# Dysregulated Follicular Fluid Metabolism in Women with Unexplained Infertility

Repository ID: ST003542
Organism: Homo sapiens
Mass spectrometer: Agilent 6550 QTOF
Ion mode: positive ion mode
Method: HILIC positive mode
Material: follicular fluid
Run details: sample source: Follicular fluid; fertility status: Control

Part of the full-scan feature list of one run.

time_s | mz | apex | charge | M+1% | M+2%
1163 | 318.297 | 1.3e3 | - | - | -
1163 | 430.317 | 1.2e3 | - | - | -
1169 | 545.167 | 2.0e3 | - | - | -
1169 | 644.759 | 1.6e3 | - | - | -
1169 | 452.247 | 1.3e3 | - | - | -
1173 | 258.815 | 1.4e3 | - | - | -
1173 | 398.199 | 1.2e3 | - | - | -
1173 | 755.662 | 1.2e3 | - | - | -
1173 | 768.533 | 1.2e3 | - | - | -
1173 | 561.518 | 1.1e3 | - | - | -
1173 | 155.116 | 1.0e3 | - | - | -
1179 | 309.180 | 1.7e3 | - | - | -
1179 | 680.957 | 1.6e3 | - | - | -
1179 | 340.190 | 1.4e3 | - | - | -
1179 | 214.250 | 1.3e3 | - | - | -
1183 | 277.117 | 1.7e3 | - | - | -
1183 | 565.042 | 1.7e3 | - | - | -
1183 | 400.307 | 1.6e3 | - | - | -
1183 | 545.397 | 1.4e3 | - | - | -
1183 | 114.064 | 1.4e3 | - | - | -
1183 | 525.284 | 1.3e3 | - | - | -
1183 | 620.433 | 1.0e3 | - | - | -
1189 | 784.432 | 2.9e3 | - | - | -
1189 | 253.043 | 1.5e3 | - | - | -
1189 | 548.605 | 1.4e3 | - | - | -
1189 | 482.260 | 1.4e3 | - | - | -
1189 | 324.159 | 1.4e3 | - | - | -
1189 | 342.266 | 1.4e3 | - | - | -
1189 | 370.297 | 1.3e3 | - | - | -
1189 | 116.069 | 1.2e3 | - | - | -
1189 | 779.477 | 1.2e3 | - | - | -
1189 | 327.158 | 1.1e3 | - | - | -
1189 | 135.089 | 1.1e3 | - | - | -
1192 | 780.438 | 3.4e3 | - | - | -
1192 | 256.818 | 2.8e3 | - | - | -
1192 | 778.442 | 2.0e3 | - | - | -
1192 | 349.211 | 1.9e3 | - | - | -
1192 | 642.762 | 1.8e3 | - | - | -
1192 | 198.860 | 1.8e3 | - | - | -
1192 | 426.219 | 1.6e3 | - | - | -
1192 | 619.433 | 1.5e3 | - | - | -
1192 | 372.956 | 1.4e3 | - | - | -
1192 | 428.695 | 1.3e3 | - | - | -
1192 | 318.098 | 1.3e3 | - | - | -
1192 | 774.522 | 1.2e3 | - | - | -
1192 | 153.064 | 1.1e3 | - | - | -
1192 | 160.131 | 1.1e3 | - | - | -
1199 | 314.776 | 2.5e3 | - | - | -
1199 | 786.429 | 1.9e3 | - | - | -
1199 | 316.773 | 1.9e3 | - | - | -
1199 | 152.078 | 1.8e3 | - | - | -
1199 | 372.734 | 1.7e3 | - | - | -
1199 | 547.164 | 1.7e3 | - | - | -
1199 | 196.862 | 1.7e3 | - | - | -
1199 | 374.731 | 1.6e3 | - | - | -
1199 | 762.613 | 1.6e3 | - | - | -
1199 | 664.521 | 1.4e3 | - | - | -
1199 | 760.614 | 1.4e3 | - | - | -
1199 | 752.703 | 1.4e3 | - | - | -
1199 | 507.324 | 1.1e3 | - | - | -
1199 | 754.699 | 1.1e3 | - | - | -
1203 | 782.435 | 4.1e3 | - | - | -
1203 | 432.689 | 2.9e3 | - | - | -
1203 | 430.692 | 2.6e3 | - | - | -
1203 | 254.821 | 2.3e3 | - | - | -
1203 | 575.407 | 2.0e3 | - | - | -
1203 | 490.647 | 1.6e3 | - | - | -
1203 | 757.658 | 1.5e3 | - | - | -
1203 | 767.568 | 1.4e3 | - | - | -
1203 | 281.292 | 1.4e3 | - | - | -
1203 | 765.569 | 1.4e3 | - | - | -
1203 | 759.655 | 1.2e3 | - | - | -
1203 | 356.282 | 1.2e3 | - | - | -
1203 | 184.118 | 1.2e3 | - | - | -
1203 | 557.439 | 1.1e3 | - | - | -
1208 | 528.843 | 1.8e3 | - | - | -
1208 | 606.563 | 1.8e3 | - | - | -
1208 | 777.480 | 1.4e3 | - | - | -
1208 | 419.271 | 1.3e3 | - | - | -
1208 | 769.565 | 1.3e3 | - | - | -
1208 | 770.529 | 1.3e3 | - | - | -
1212 | 312.779 | 2.1e3 | - | - | -
1212 | 775.483 | 1.3e3 | - | - | -
1212 | 509.499 | 1.3e3 | - | - | -
1218 | 526.847 | 2.8e3 | - | - | -
1218 | 144.079 | 1.2e3 | - | - | -
1222 | 410.930 | 2.4e3 | - | - | -
1222 | 608.561 | 1.7e3 | - | - | -
1222 | 815.629 | 1.7e3 | - | - | -
1222 | 488.650 | 1.7e3 | - | - | -
1222 | 176.123 | 1.2e3 | - | - | -
1222 | 639.649 | 1.2e3 | - | - | -
1222 | 463.298 | 1.1e3 | - | - | -
1222 | 796.874 | 1.1e3 | - | - | -
1222 | 222.021 | 1.1e3 | - | - | -
1228 | 277.111 | 1.9e3 | - | - | -
1228 | 605.417 | 1.1e3 | - | - | -
1228 | 492.645 | 1.1e3 | - | - | -
1228 | 359.126 | 9.7e2 | - | - | -
1232 | 434.686 | 1.6e3 | - | - | -
1232 | 287.104 | 1.2e3 | - | - | -
1232 | 371.323 | 1.2e3 | - | - | -
1232 | 219.083 | 1.0e3 | - | - | -
1238 | 295.014 | 1.9e3 | - | - | -
1238 | 213.109 | 1.7e3 | - | - | -
1238 | 772.525 | 1.4e3 | - | - | -
1238 | 836.605 | 1.0e3 | - | - | -
1242 | 638.646 | 2.8e3 | - | - | -
1242 | 293.114 | 1.7e3 | - | - | -
1242 | 284.328 | 1.7e3 | - | - | -
1242 | 758.562 | 1.3e3 | - | - | -
1242 | 430.317 | 1.2e3 | - | - | -
1247 | 343.292 | 1.9e3 | - | - | -
1247 | 381.185 | 1.7e3 | - | - | -
1247 | 266.108 | 1.6e3 | - | - | -
1247 | 253.038 | 1.2e3 | - | - | -
1247 | 492.244 | 1.1e3 | - | - | -
1247 | 222.078 | 1.0e3 | - | - | -
1247 | 157.095 | 9.4e2 | - | - | -
1251 | 798.409 | 2.4e3 | - | - | -
1251 | 796.412 | 2.1e3 | - | - | -
1251 | 738.916 | 1.4e3 | - | - | -
1251 | 488.359 | 1.4e3 | - | - | -
1257 | 116.069 | 1.5e3 | - | - | -
1257 | 414.322 | 1.4e3 | - | - | -
1257 | 787.599 | 1.3e3 | - | - | -
1257 | 126.055 | 1.3e3 | - | - | -
1257 | 411.108 | 1.3e3 | - | - | -
1257 | 469.387 | 1.3e3 | - | - | -
1261 | 337.155 | 1.7e3 | - | - | -
1261 | 621.002 | 1.4e3 | - | - | -
1261 | 772.581 | 1.3e3 | - | - | -
1261 | 114.064 | 1.2e3 | - | - | -
1267 | 307.129 | 1.4e3 | - | - | -
1267 | 802.404 | 1.3e3 | - | - | -
1267 | 227.119 | 1.2e3 | - | - | -
1267 | 291.086 | 1.1e3 | - | - | -
1267 | 400.385 | 1.1e3 | - | - | -
1271 | 800.406 | 2.3e3 | - | - | -
1271 | 256.098 | 2.0e3 | - | - | -
1271 | 737.538 | 1.5e3 | - | - | -
1271 | 412.209 | 1.5e3 | - | - | -
1271 | 380.333 | 1.2e3 | - | - | -
1271 | 622.538 | 1.2e3 | - | - | -
1271 | 309.181 | 1.2e3 | - | - | -
1271 | 794.415 | 1.2e3 | - | - | -
1277 | 774.593 | 2.0e3 | - | - | -
1277 | 611.620 | 1.5e3 | - | - | -
1277 | 281.292 | 1.2e3 | - | - | -
1277 | 120.061 | 1.1e3 | - | - | -
1281 | 723.502 | 1.2e3 | - | - | -
1281 | 379.197 | 1.2e3 | - | - | -
1281 | 110.035 | 9.5e2 | - | - | -
1287 | 355.164 | 3.1e3 | - | - | -
1287 | 312.360 | 1.1e3 | - | - | -
1291 | 283.187 | 1.9e3 | - | - | -
1291 | 308.990 | 1.6e3 | - | - | -
1291 | 448.663 | 1.6e3 | - | - | -
1291 | 273.090 | 1.3e3 | - | - | -
1291 | 228.266 | 1.3e3 | - | - | -
1291 | 506.621 | 1.2e3 | - | - | -
1291 | 120.080 | 1.0e3 | - | - | -
1291 | 216.133 | 1.0e3 | - | - | -
1291 | 637.629 | 9.6e2 | - | - | -
1296 | 446.666 | 1.6e3 | - | - | -
1296 | 816.380 | 1.5e3 | - | - | -
1296 | 426.904 | 1.4e3 | - | - | -
1296 | 542.820 | 1.4e3 | - | - | -
1296 | 375.252 | 1.3e3 | - | - | -
1296 | 185.127 | 1.3e3 | - | - | -
1296 | 732.542 | 1.3e3 | - | - | -
1296 | 170.093 | 1.2e3 | - | - | -
1296 | 576.408 | 1.2e3 | - | - | -
1300 | 814.383 | 1.9e3 | - | - | -
1300 | 812.387 | 1.6e3 | - | - | -
1300 | 160.131 | 1.4e3 | - | - | -
1306 | 177.136 | 7.4e3 | - | - | -
1306 | 253.033 | 2.3e3 | - | - | -
1306 | 432.186 | 1.8e3 | - | - | -
1306 | 300.286 | 1.5e3 | - | - | -
1306 | 424.906 | 1.3e3 | - | - | -
1306 | 214.118 | 1.3e3 | - | - | -
1306 | 398.199 | 1.2e3 | - | - | -
1306 | 174.122 | 1.1e3 | - | - | -
1306 | 244.261 | 1.1e3 | - | - | -
1310 | 272.792 | 1.1e3 | - | - | -
1316 | 418.169 | 1.3e3 | - | - | -
1320 | 352.068 | 2.1e3 | - | - | -
1320 | 503.329 | 1.1e3 | - | - | -
1320 | 430.317 | 9.5e2 | - | - | -
1326 | 224.122 | 2.6e3 | - | - | -
1326 | 759.169 | 1.9e3 | - | - | -
1326 | 269.103 | 1.7e3 | - | - | -
1326 | 605.416 | 1.6e3 | - | - | -
1326 | 144.156 | 1.3e3 | - | - | -
1330 | 561.391 | 1.8e3 | - | - | -
1330 | 186.122 | 1.2e3 | - | - | -
1330 | 678.473 | 9.5e2 | - | - | -
1336 | 311.123 | 4.7e3 | - | - | -
1336 | 253.035 | 2.0e3 | - | - | -
